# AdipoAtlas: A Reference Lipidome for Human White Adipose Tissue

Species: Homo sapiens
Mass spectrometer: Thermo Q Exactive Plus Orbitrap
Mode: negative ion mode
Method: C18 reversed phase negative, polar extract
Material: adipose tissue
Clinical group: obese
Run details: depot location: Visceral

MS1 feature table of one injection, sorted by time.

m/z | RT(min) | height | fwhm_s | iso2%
1084.712 | 19.90 | 1.5e5 | 9 | -
758.591 | 19.90 | 1.3e5 | 11 | 14
1152.762 | 19.90 | 9.6e4 | 10 | -
797.551 | 19.90 | 9.0e4 | 10 | -
845.666 | 19.90 | 7.6e4 | 15 | -
932.522 | 19.90 | 5.7e4 | 9 | -
979.634 | 19.90 | 5.3e4 | 15 | -
239.060 | 19.90 | 4.1e4 | 9 | -
681.579 | 19.91 | 4.8e5 | 11 | -
707.594 | 19.91 | 3.5e5 | 10 | 12
693.614 | 19.91 | 9.5e4 | 11 | -
864.535 | 19.91 | 7.6e4 | 11 | -
778.576 | 19.91 | 7.2e4 | 11 | -
912.650 | 19.91 | 5.9e4 | 15 | -
1152.700 | 19.91 | 3.9e4 | 10 | -
804.580 | 19.92 | 9.1e4 | 10 | -
436.877 | 19.94 | 6.6e4 | 25 | -
680.575 | 19.95 | 9.6e5 | 10 | -
805.583 | 19.95 | 5.1e4 | 11 | -
683.575 | 19.95 | 1.3e5 | 10 | -
911.647 | 19.95 | 1.0e5 | 18 | -
115.921 | 19.98 | 2.8e5 | 7 | -
682.571 | 19.98 | 2.5e5 | 10 | -
844.663 | 19.98 | 2.5e5 | 17 | -
715.604 | 19.98 | 3.9e4 | 7 | -
816.612 | 19.99 | 1.3e5 | 17 | -
716.600 | 19.99 | 1.1e5 | 11 | 15
644.596 | 20.00 | 5.9e4 | 10 | -
160.976 | 20.01 | 1.4e5 | 9 | -
629.547 | 20.01 | 7.2e4 | 10 | -
134.865 | 20.03 | 1.1e6 | 3 | -
134.865 | 20.08 | 1.0e6 | 4 | -
628.544 | 20.08 | 1.8e5 | 11 | -
991.713 | 20.08 | 8.4e4 | 11 | -
630.540 | 20.08 | 5.2e4 | 11 | -
754.575 | 20.08 | 4.4e4 | 17 | -
990.709 | 20.12 | 1.3e5 | 11 | -
819.632 | 20.13 | 5.4e4 | 24 | -
1055.620 | 20.13 | 4.7e4 | 17 | -
925.663 | 20.15 | 8.7e5 | 16 | 16
993.650 | 20.15 | 3.2e5 | 21 | 18
750.544 | 20.15 | 1.5e5 | 9 | -
700.529 | 20.15 | 1.3e5 | 10 | -
1129.624 | 20.15 | 7.8e4 | 18 | -
915.634 | 20.15 | 6.8e4 | 17 | -
987.633 | 20.15 | 5.6e4 | 16 | -
1197.612 | 20.15 | 4.3e4 | 18 | -
983.621 | 20.15 | 4.2e4 | 16 | -
102.854 | 20.15 | 3.8e4 | 13 | -
654.560 | 20.16 | 3.8e5 | 11 | 24
854.672 | 20.16 | 2.2e5 | 11 | 18
1061.637 | 20.16 | 1.6e5 | 18 | -
968.711 | 20.16 | 1.2e5 | 9 | 26
847.646 | 20.16 | 9.9e4 | 14 | -
732.576 | 20.16 | 8.6e4 | 8 | -
798.654 | 20.16 | 5.5e4 | 11 | -
918.696 | 20.16 | 5.3e4 | 11 | -
922.660 | 20.16 | 4.3e4 | 9 | -
844.644 | 20.16 | 4.1e4 | 16 | -
682.583 | 20.17 | 5.2e4 | 10 | -
797.651 | 20.19 | 8.8e4 | 9 | -
690.586 | 20.19 | 5.5e4 | 10 | -
818.628 | 20.20 | 9.0e4 | 25 | -
701.532 | 20.20 | 4.7e4 | 10 | -
1062.641 | 20.23 | 9.4e4 | 18 | -
792.612 | 20.23 | 7.5e4 | 18 | -
848.649 | 20.23 | 5.1e4 | 25 | -
1130.628 | 20.23 | 4.9e4 | 16 | -
134.865 | 20.24 | 1.1e6 | 11 | -
883.691 | 20.24 | 3.9e4 | 16 | -
160.976 | 20.25 | 1.5e5 | 10 | -
637.598 | 20.30 | 4.2e4 | 9 | -
134.865 | 20.31 | 9.4e5 | 4 | -
636.594 | 20.33 | 9.2e4 | 11 | -
160.976 | 20.34 | 1.3e5 | 4 | -
115.021 | 20.34 | 8.7e4 | 48 | -
710.630 | 20.35 | 7.1e4 | 10 | -
944.711 | 20.36 | 5.0e4 | 8 | -
889.618 | 20.38 | 5.2e4 | 15 | 35
961.617 | 20.38 | 4.3e4 | 12 | -
899.647 | 20.39 | 7.0e5 | 13 | 15
678.604 | 20.39 | 4.8e5 | 8 | -
828.657 | 20.39 | 3.6e5 | 9 | 15
967.634 | 20.39 | 2.7e5 | 19 | 21
1035.622 | 20.39 | 1.5e5 | 16 | 22
726.544 | 20.39 | 1.1e5 | 7 | -
871.691 | 20.39 | 1.0e5 | 33 | 17
771.635 | 20.39 | 7.6e4 | 8 | -
821.631 | 20.39 | 7.6e4 | 12 | 44
1103.609 | 20.39 | 6.9e4 | 20 | 19
860.638 | 20.39 | 6.1e4 | 9 | -
896.645 | 20.39 | 5.9e4 | 8 | -
134.866 | 20.39 | 4.7e5 | 6 | -
1029.605 | 20.40 | 4.2e4 | 16 | -
668.575 | 20.41 | 6.7e4 | 9 | -
680.611 | 20.41 | 4.5e4 | 10 | -
957.606 | 20.41 | 3.9e4 | 22 | 32
160.976 | 20.45 | 1.6e5 | 7 | -
704.620 | 20.46 | 1.5e5 | 11 | -
239.060 | 20.50 | 4.8e4 | 10 | -
